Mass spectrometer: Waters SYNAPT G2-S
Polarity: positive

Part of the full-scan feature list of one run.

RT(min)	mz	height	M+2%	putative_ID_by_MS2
1.20	721.5042	3.0e5	10
1.26	663.4511	1.8e5	-	Tris(2,4-di-tert-butylphenyl)phosphate, C42H63O4P [M+H]+
1.26	701.4071	7.2e4	-
1.26	430.2420	5.8e4	-
1.26	607.3887	2.0e4	-
1.26	267.2103	8.3e3	-
1.35	376.2586	2.0e5	-
1.35	398.2403	2.1e4	-
1.35	301.2159	1.4e4	-
1.35	489.3184	1.2e4	-
1.35	476.3028	9.5e3	-
1.41	849.5046	1.4e5	-
1.41	385.2729	9.7e4	-
1.41	462.2894	5.5e4	-
1.41	133.0860	5.0e4	-
1.41	489.3382	4.9e4	-
1.41	485.3565	4.3e4	-
1.41	519.3276	2.8e4	-
1.41	709.4476	2.3e4	-
1.41	177.1120	2.3e4	-
1.41	608.3867	2.0e4	-
1.41	655.3811	1.9e4	-
1.41	621.4155	1.7e4	-
1.41	767.4888	1.7e4	-
1.41	491.2957	1.6e4	-
1.41	652.4087	1.4e4	-
1.41	337.2732	1.4e4	-
1.41	591.3840	9.7e3	-
1.49	681.4160	2.4e5	12
1.49	433.2549	1.2e5	-
1.49	421.3144	7.0e4	-
1.49	309.2205	4.3e4	-
1.49	345.2051	2.9e4	-
1.49	283.1745	2.8e4	-
1.49	753.4927	2.7e4	-
1.49	389.2285	2.4e4	-
1.49	739.4586	1.3e4	-
1.49	165.0481	1.2e4	-
1.56	282.2788	7.8e4	-
1.56	126.0219	1.2e4	-
1.62	332.3305	2.9e5	-
1.62	304.2988	6.0e4	-
1.62	769.5423	3.1e4	-
1.62	360.3616	2.0e4	-
1.70	284.3308	3.2e4	-
1.70	347.2207	2.7e4	-
1.70	303.2308	1.0e4	-
1.76	833.5853	6.7e5	-
1.76	842.5038	6.2e4	-
1.76	822.5297	3.1e4	-
1.76	806.5058	1.3e4	-
1.85	496.3381	5.1e6	-	LPC 16:0, C24H50NO7P [M+H]+
1.85	184.0732	5.3e5	-
1.85	541.2598	2.0e5	-
1.85	104.1069	1.6e5	-
1.85	623.5006	1.3e5	-
1.85	786.5953	7.6e4	14
1.85	479.3309	6.4e4	-
1.85	790.5376	5.5e4	-
1.85	599.5006	5.5e4	-
1.85	504.3422	5.0e4	-
1.85	498.2375	4.7e4	-
1.85	547.3544	4.4e4	-
1.85	564.3564	4.2e4	-
1.85	768.5493	3.9e4	-
1.85	608.3831	3.8e4	-
1.85	526.3270	3.2e4	-
1.85	385.2730	2.7e4	-
1.85	478.2925	2.3e4	-
1.85	575.5010	2.2e4	-
1.85	124.9998	2.2e4	-
1.85	778.5348	2.1e4	-
1.85	806.4206	1.9e4	-
1.85	601.5145	1.8e4	-
1.85	784.4898	1.8e4	-
1.85	828.5139	1.4e4	-
1.85	793.5544	1.1e4	-
1.85	808.5141	1.1e4	-
1.85	460.2814	1.1e4	-
1.85	477.3074	1.0e4	-
1.91	534.2935	3.8e5	10
1.91	409.1821	1.3e5	-
1.91	518.3200	1.2e5	-
1.91	558.2932	1.2e5	-
1.91	562.3241	9.6e4	-
1.91	560.3075	7.2e4	-
1.91	606.2930	5.7e4	18
1.91	582.2929	4.7e4	-
1.91	480.3067	3.5e4	-
1.91	436.2808	2.8e4	-
1.91	566.3198	1.6e4	-
1.91	590.3196	1.5e4	-
1.91	540.2472	1.2e4	-
1.91	564.2469	1.1e4	-
1.91	520.2738	1.1e4	-
1.91	532.2776	1.0e4	-
1.91	476.2735	8.5e3	-
2.00	480.2762	3.8e5	-
2.00	462.2657	2.2e5	-
2.00	321.1303	3.0e4	-
